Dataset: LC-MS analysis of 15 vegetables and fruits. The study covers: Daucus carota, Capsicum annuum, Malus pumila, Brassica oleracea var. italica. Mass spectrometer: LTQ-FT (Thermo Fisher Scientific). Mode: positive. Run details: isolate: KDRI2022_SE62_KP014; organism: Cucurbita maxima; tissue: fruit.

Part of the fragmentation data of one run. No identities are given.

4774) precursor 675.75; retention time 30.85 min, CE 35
400.31 999; 513.16 737; 603.40 500; 238.19 387; 495.37 379; 610.96 336; 382.10 321; 359.10 314; 500.43 293; 478.02 289; 615.08 279; 328.47 268; 414.38 243; 637.18 239; 560.33 236; 266.98 231; 620.32 221; 658.39 205; 641.24 198; 431.64 198; 380.06 182; 375.25 177; 542.01 173; 466.41 145; 490.30 142; 360.43 141; 511.37 140; 468.59 134; 614.28 134; 514.38 128; 506.17 114; 659.54 112; 492.96 107; 628.47 105; 512.12 105; 554.63 105

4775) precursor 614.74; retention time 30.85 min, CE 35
299.05 999; 461.19 976; 485.23 908; 595.85 882; 341.18 840; 515.92 807; 323.10 746; 596.46 732; 430.44 701; 327.08 680; 518.73 604; 371.44 599; 568.93 537; 508.99 513; 326.05 449; 228.19 419; 357.98 402; 508.26 397; 553.56 366; 555.32 343; 536.29 333; 339.36 330; 305.55 318; 355.39 311; 452.34 276; 399.54 271; 597.27 261; 438.34 258; 491.28 243; 578.36 214; 420.30 213; 268.07 186; 539.41 155; 603.19 127

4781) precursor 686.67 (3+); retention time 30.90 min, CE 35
760.37 999; 610.83 926; 921.17 839; 888.36 515; 815.57 490; 574.32 448; 743.11 388; 761.47 319; 911.96 318; 889.49 302; 649.10 271; 300.02 261; 1017.48 258; 585.94 250; 912.84 226; 649.88 217; 807.11 206; 922.20 200; 871.02 194; 856.58 189; 799.43 179; 880.24 177; 669.63 155; 706.82 143; 1041.48 143; 605.11 140; 575.65 140; 218.21 137; 906.70 130; 831.39 127; 916.22 124; 641.01 121; 913.47 120; 816.37 117; 798.62 111; 611.78 109

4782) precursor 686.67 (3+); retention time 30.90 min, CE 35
610.83 999; 921.14 975; 760.40 548; 574.39 547; 912.28 499; 888.39 409; 815.59 290; 649.12 267; 1017.35 244; 871.47 230; 965.36 217; 880.24 215; 831.43 213; 742.40 194; 870.59 191; 521.09 182; 300.09 177; 889.50 173; 649.95 173; 669.28 154; 761.26 150; 807.10 148; 1018.53 140; 218.05 137; 447.82 132; 743.32 129; 999.40 128; 668.11 126; 856.43 122; 915.89 116; 771.26 115; 1041.38 113; 611.49 112; 527.61 108; 734.30 108; 800.29 103

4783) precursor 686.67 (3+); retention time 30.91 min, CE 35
921.05 999; 610.82 845; 760.37 664; 649.76 482; 807.01 429; 912.25 406; 888.49 362; 574.28 347; 611.57 256; 761.39 249; 815.52 208; 922.01 197; 880.18 181; 218.08 179; 648.97 178; 742.76 176; 799.31 166; 871.53 160; 743.82 148; 831.35 147; 1017.41 140; 889.51 139; 448.05 122; 913.03 117; 856.72 114; 870.71 104; 1298.72 101; 798.11 101; 575.30 101; 604.86 101; 299.83 97; 576.71 96; 615.01 91; 880.97 86; 956.47 83; 643.32 82

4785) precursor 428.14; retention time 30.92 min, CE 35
268.08 999; 151.99 336; 412.31 236; 411.27 154; 393.45 83; 371.39 77; 152.96 70; 202.96 55; 134.90 53; 154.05 53; 422.04 50

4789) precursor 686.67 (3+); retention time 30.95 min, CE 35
610.85 999; 921.01 964; 888.40 824; 760.43 811; 912.55 491; 574.38 473; 871.29 417; 815.38 359; 675.01 327; 965.44 316; 611.65 312; 922.04 303; 649.19 295; 911.72 287; 889.49 286; 614.39 284; 806.95 265; 880.15 241; 799.38 240; 299.98 228; 742.50 221; 831.35 220; 585.96 203; 218.14 197; 650.04 194; 605.45 185; 1017.41 183; 956.57 165; 761.32 165; 429.26 161; 640.92 150; 762.51 140; 1018.49 135; 856.70 132; 816.31 130; 870.24 126

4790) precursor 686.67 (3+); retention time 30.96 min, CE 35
921.01 999; 610.84 893; 760.32 662; 888.46 505; 815.58 446; 649.35 385; 574.28 360; 912.22 356; 742.47 258; 831.37 184; 703.36 178; 447.61 178; 761.40 178; 1146.30 172; 871.11 167; 674.90 162; 911.59 154; 1017.44 143; 572.23 137; 799.32 135; 1018.52 134; 218.18 132; 880.79 132; 604.99 131; 956.93 129; 965.11 122; 807.20 115; 942.41 110; 300.13 110; 800.38 109; 614.63 108; 889.57 107; 521.39 107; 743.45 106; 446.34 101; 880.02 98

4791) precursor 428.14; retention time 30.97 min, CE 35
151.91 999; 134.98 59

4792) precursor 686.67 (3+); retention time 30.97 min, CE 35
921.09 999; 760.29 601; 610.78 571; 888.35 444; 815.63 432; 922.09 391; 649.34 371; 807.17 336; 912.29 327; 742.67 303; 574.32 275; 798.11 248; 889.48 248; 761.39 236; 611.57 232; 1017.36 227; 300.10 190; 915.84 187; 870.58 183; 575.49 172; 956.34 172; 781.91 170; 703.34 167; 880.21 162; 871.42 157; 218.10 146; 428.94 142; 800.40 138; 957.30 132; 643.17 125; 947.85 116; 521.90 108; 521.09 105; 847.97 104; 640.92 103; 913.15 101

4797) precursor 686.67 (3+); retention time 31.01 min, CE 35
921.13 999; 760.37 774; 888.26 599; 815.77 446; 922.06 421; 610.81 397; 912.03 369; 880.35 353; 574.33 314; 798.12 268; 831.38 235; 761.33 235; 912.94 225; 743.16 213; 614.31 186; 807.06 183; 1017.45 162; 1146.60 161; 300.02 158; 575.57 156; 973.57 156; 649.79 154; 889.49 148; 613.27 137; 585.57 137; 649.03 136; 864.50 132; 218.27 125; 742.24 122; 871.60 122; 999.39 121; 782.26 119; 593.25 118; 872.27 118; 1041.58 117; 890.44 116

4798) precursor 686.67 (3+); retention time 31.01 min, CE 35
921.02 999; 610.89 784; 912.04 599; 888.37 531; 760.41 514; 965.73 341; 649.85 318; 815.59 294; 574.41 267; 915.38 221; 921.80 221; 807.51 219; 743.64 211; 889.41 196; 521.66 191; 604.77 191; 761.47 182; 880.43 181; 675.47 165; 585.70 165; 771.64 163; 1017.48 148; 864.58 146; 536.00 145; 543.08 143; 299.97 139; 1057.39 136; 907.31 130; 973.51 128; 1041.62 124; 572.08 123; 429.17 119; 742.54 115; 1170.47 114; 871.37 114; 649.17 114

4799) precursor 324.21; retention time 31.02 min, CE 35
268.09 999

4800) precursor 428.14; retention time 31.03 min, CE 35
151.98 999; 134.98 48

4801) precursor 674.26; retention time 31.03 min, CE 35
494.12 999; 365.11 536; 348.11 190; 656.03 70; 419.25 58; 512.07 48

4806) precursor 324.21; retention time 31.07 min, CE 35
268.10 999

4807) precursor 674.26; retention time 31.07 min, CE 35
494.09 999; 365.14 536; 348.11 189; 512.08 89; 656.13 72; 419.14 64

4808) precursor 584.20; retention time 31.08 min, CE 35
325.16 999; 454.11 674; 566.22 110; 436.19 94; 526.73 52; 489.25 46; 437.29 44

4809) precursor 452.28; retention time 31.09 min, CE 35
290.09 999; 434.29 890; 227.02 453; 209.08 311; 322.16 245; 272.09 144; 406.14 131; 407.04 121; 361.86 111; 443.12 80; 320.15 74; 400.40 60; 245.07 59; 275.87 58; 150.92 57; 421.39 53; 167.02 53; 182.93 50; 416.15 48; 191.00 46; 435.18 41

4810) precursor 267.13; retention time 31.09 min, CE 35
251.04 999; 121.95 610; 138.87 541; 120.89 482; 137.94 374; 221.98 254; 250.07 76; 135.98 69; 212.08 42

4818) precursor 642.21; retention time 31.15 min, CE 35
308.09 999; 624.15 225; 631.61 49; 605.87 43

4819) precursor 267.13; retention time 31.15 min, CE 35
251.11 999; 121.94 643; 138.95 529; 120.89 502; 137.98 377; 221.99 220; 135.92 76; 250.18 66; 212.10 46

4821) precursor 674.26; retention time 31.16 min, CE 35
494.14 999; 365.08 650; 348.24 242; 656.09 126; 600.84 78; 622.19 58; 597.69 41

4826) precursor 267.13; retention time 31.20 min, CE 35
120.88 999; 250.07 942; 137.92 835; 221.04 118

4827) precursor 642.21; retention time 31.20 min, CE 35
308.01 999; 624.19 325; 233.06 77; 593.37 45

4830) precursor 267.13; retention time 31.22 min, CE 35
251.11 999; 121.99 588; 138.99 558; 120.92 452; 137.92 341; 221.99 198; 250.34 148; 136.00 92; 212.05 40

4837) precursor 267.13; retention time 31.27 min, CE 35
120.89 999; 250.12 997; 137.93 853; 221.05 137

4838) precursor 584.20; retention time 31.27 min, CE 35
325.14 999; 454.11 657; 566.32 146; 436.25 93; 555.45 86; 522.31 47

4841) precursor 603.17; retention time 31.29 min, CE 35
487.26 999; 363.00 866; 497.20 543; 541.18 346; 440.98 183; 296.98 147; 585.37 134; 521.31 116; 381.11 113; 576.42 105; 528.43 100; 429.28 92; 557.06 88; 213.92 78; 567.25 74; 373.13 72; 311.30 70; 517.82 68; 470.50 57; 316.27 54; 245.31 52; 423.07 52; 457.07 51; 275.80 50; 575.24 49; 326.96 48; 382.05 46; 408.43 43; 488.29 43; 583.11 41

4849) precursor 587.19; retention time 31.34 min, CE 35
471.25 999; 347.09 912; 525.24 301; 481.18 154; 455.20 72; 365.16 44; 453.33 42

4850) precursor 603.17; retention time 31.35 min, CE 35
487.08 999; 363.07 696; 497.17 486; 441.05 317; 591.11 211; 541.22 177; 573.02 166; 517.36 160; 594.06 99; 532.06 85; 408.38 83; 446.33 68; 469.25 65; 293.07 63; 464.42 61; 558.41 60; 537.15 60; 239.24 56; 425.08 52; 389.19 49; 327.21 46; 431.21 44; 584.60 42

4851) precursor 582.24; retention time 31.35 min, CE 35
564.28 999; 565.06 394; 568.92 280; 524.46 228; 493.10 221; 316.13 207; 521.48 199; 540.36 159; 423.37 153; 268.24 146; 538.13 145; 283.28 142; 287.64 139; 420.44 135; 300.98 129; 401.04 124; 419.44 118; 303.22 105; 558.93 100; 296.51 100; 402.00 92; 430.15 83; 268.87 81; 385.42 78; 389.32 76; 497.43 75; 334.24 62; 484.03 61; 255.31 59; 510.26 57

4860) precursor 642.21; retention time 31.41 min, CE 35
308.13 999; 624.10 371; 473.35 82

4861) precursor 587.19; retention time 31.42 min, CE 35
471.24 999; 347.13 965; 525.24 493; 481.22 322; 455.27 91; 365.19 88; 453.07 56; 569.16 49; 454.19 45

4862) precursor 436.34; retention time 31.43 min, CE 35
390.93 999

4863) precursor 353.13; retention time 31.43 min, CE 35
335.12 999; 336.10 280

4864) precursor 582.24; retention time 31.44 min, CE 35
564.81 999; 492.87 709; 268.28 707; 550.22 559; 419.23 495; 371.21 461; 540.49 443; 420.08 419; 510.98 374; 544.13 356; 572.79 349; 197.01 327; 395.11 325; 538.51 319; 542.11 311; 563.66 290; 500.09 282; 227.07 268; 512.17 267; 525.02 219; 528.85 209; 522.76 200; 226.03 189; 349.04 187; 537.09 162; 319.47 145; 397.70 144; 255.03 144; 221.36 138; 423.30 137; 283.53 131; 435.31 131; 545.67 125; 391.95 125; 305.90 108; 395.91 88

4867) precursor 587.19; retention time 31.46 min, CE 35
471.25 999; 347.06 739; 481.21 217; 569.14 144; 525.28 141; 455.34 89; 365.18 80

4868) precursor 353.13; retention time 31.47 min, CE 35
335.05 999; 336.17 334

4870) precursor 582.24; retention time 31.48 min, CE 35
564.69 999; 563.04 625; 564.01 614; 519.71 578; 420.39 396; 522.06 382; 230.17 375; 560.28 352; 371.22 313; 348.90 307; 526.48 285; 416.98 267; 268.27 266; 545.77 264; 491.48 245; 513.15 241; 514.72 239; 555.40 199; 361.86 180; 492.76 180; 569.95 180; 367.19 171; 462.47 157; 540.76 149; 384.98 145; 394.76 143; 419.17 139; 452.85 138; 527.24 134; 493.46 129; 529.60 120; 298.97 118; 339.35 116; 537.29 115; 446.57 102; 225.06 102
